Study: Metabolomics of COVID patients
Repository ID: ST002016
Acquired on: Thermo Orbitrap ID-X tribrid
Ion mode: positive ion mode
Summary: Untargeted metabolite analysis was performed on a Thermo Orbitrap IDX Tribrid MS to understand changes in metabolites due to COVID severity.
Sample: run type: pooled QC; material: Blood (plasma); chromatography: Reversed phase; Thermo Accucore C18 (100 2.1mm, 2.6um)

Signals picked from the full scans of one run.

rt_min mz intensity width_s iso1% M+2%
10.48 115.0755 2.3e5 50 - -
10.48 198.1851 2.3e5 3 - -
10.48 351.2142 2.2e5 14 - -
10.48 351.1777 2.1e5 8 - -
10.48 186.1852 2.0e5 6 - -
10.48 99.0806 1.6e5 14 - -
10.49 273.2061 1.8e6 3 14 -
10.49 259.1903 8.6e5 4 18 -
10.49 241.1798 3.2e5 5 - -
10.49 139.1117 2.6e5 26 - -
10.49 353.2504 2.2e5 22 - -
10.49 199.1328 1.7e5 4 - -
10.49 337.2557 1.7e5 22 - -
10.49 409.2562 1.7e5 19 - -
10.49 114.0663 1.6e5 21 - -
10.49 341.2504 1.6e5 15 - -
10.50 121.1012 5.6e5 6 - -
10.50 213.1849 4.7e5 10 - -
10.50 231.1591 4.2e5 5 - -
10.50 265.1774 3.4e5 13 - -
10.50 169.0859 2.7e5 25 - -
10.50 257.1511 2.0e5 4 - -
10.50 403.3203 1.7e5 4 - -
10.50 307.1880 1.7e5 15 - -
10.51 106.9639 1.2e6 12 - -
10.51 281.1383 1.0e6 6 20 -
10.51 163.1481 7.9e5 5 - -
10.51 251.2368 7.0e5 5 - -
10.51 411.0935 6.3e5 4 - -
10.51 249.1831 5.9e5 9 - -
10.51 323.2067 5.7e5 4 - -
10.51 109.1013 5.4e5 11 - -
10.51 373.2735 5.0e5 5 26 -
10.51 95.0857 4.5e5 27 - -
10.51 357.1568 4.5e5 4 - -
10.51 107.0857 2.7e5 12 - -
10.51 272.2585 2.6e5 3 - -
10.51 377.2661 2.5e5 10 - -
10.51 457.2774 2.2e5 3 - -
10.51 135.1168 2.1e5 8 - -
10.51 302.2690 2.1e5 8 - -
10.51 389.1117 2.1e5 3 - -
10.51 234.1619 1.7e5 3 - -
10.51 149.1324 1.7e5 16 - -
10.51 177.1637 1.6e5 13 - -
10.51 359.1524 1.5e5 3 - -
10.52 195.1742 3.9e5 6 - -
10.52 297.0825 3.8e5 6 - -
10.52 123.1169 3.4e5 16 - -
10.52 456.2741 3.2e5 4 - -
10.52 153.1273 2.6e5 8 - -
10.52 339.1841 2.6e5 4 - -
10.52 323.2194 2.4e5 19 - -
10.52 113.0962 2.3e5 6 - -
10.52 188.1644 2.3e5 4 - -
10.52 243.1354 1.8e5 8 - -
10.52 150.9688 1.6e5 35 - -
10.53 120.9794 1.7e6 6 - -
10.53 365.2659 1.3e6 5 20 -
10.53 118.9791 1.1e6 44 - -
10.53 281.2475 9.1e5 24 - -
10.53 118.9638 7.5e5 17 - -
10.53 339.2505 6.9e5 6 23 -
10.53 88.9533 6.2e5 15 - -
10.53 267.1931 4.3e5 5 - -
10.53 351.0903 4.2e5 7 - -
10.53 368.4247 3.0e5 5 - -
10.53 229.0859 2.9e5 3 - -
10.53 245.2110 2.7e5 4 - -
10.53 267.1719 2.7e5 3 - -
10.53 365.2770 1.7e5 3 - -
10.53 349.2712 1.7e5 6 - -
10.53 251.1991 1.6e5 6 - -
10.54 106.9639 1.2e6 4 - -
10.54 119.0190 1.1e6 14 - -
10.54 472.3031 1.1e6 5 27 -
10.54 409.2922 9.2e5 4 24 -
10.54 414.2999 8.8e5 5 23 -
10.54 269.2475 6.8e5 4 28 -
10.54 288.2533 4.8e5 4 - -
10.54 257.2262 4.8e5 5 - -
10.54 395.2585 3.2e5 13 - -
10.54 240.2321 2.9e5 4 - -
10.54 289.1539 2.1e5 3 - -
10.54 133.0648 1.9e5 12 - -
10.54 472.2908 1.7e5 4 - -
10.55 291.2294 6.7e5 4 - -
10.55 365.1356 6.7e5 3 - -
10.55 313.2737 4.5e5 7 - -
10.55 327.2143 4.4e5 4 - -
10.55 225.1848 3.0e5 14 - -
10.55 383.2039 2.6e5 5 - -
10.55 190.0903 2.6e5 65 - -
10.55 163.0753 2.4e5 4 - -
10.55 291.1931 2.3e5 10 - -
10.55 265.2159 2.2e5 4 - -
10.55 333.2037 1.9e5 13 - -
10.56 337.2349 5.8e5 16 - -
10.56 227.2005 5.1e5 21 - -
10.56 421.2323 4.6e5 4 - -
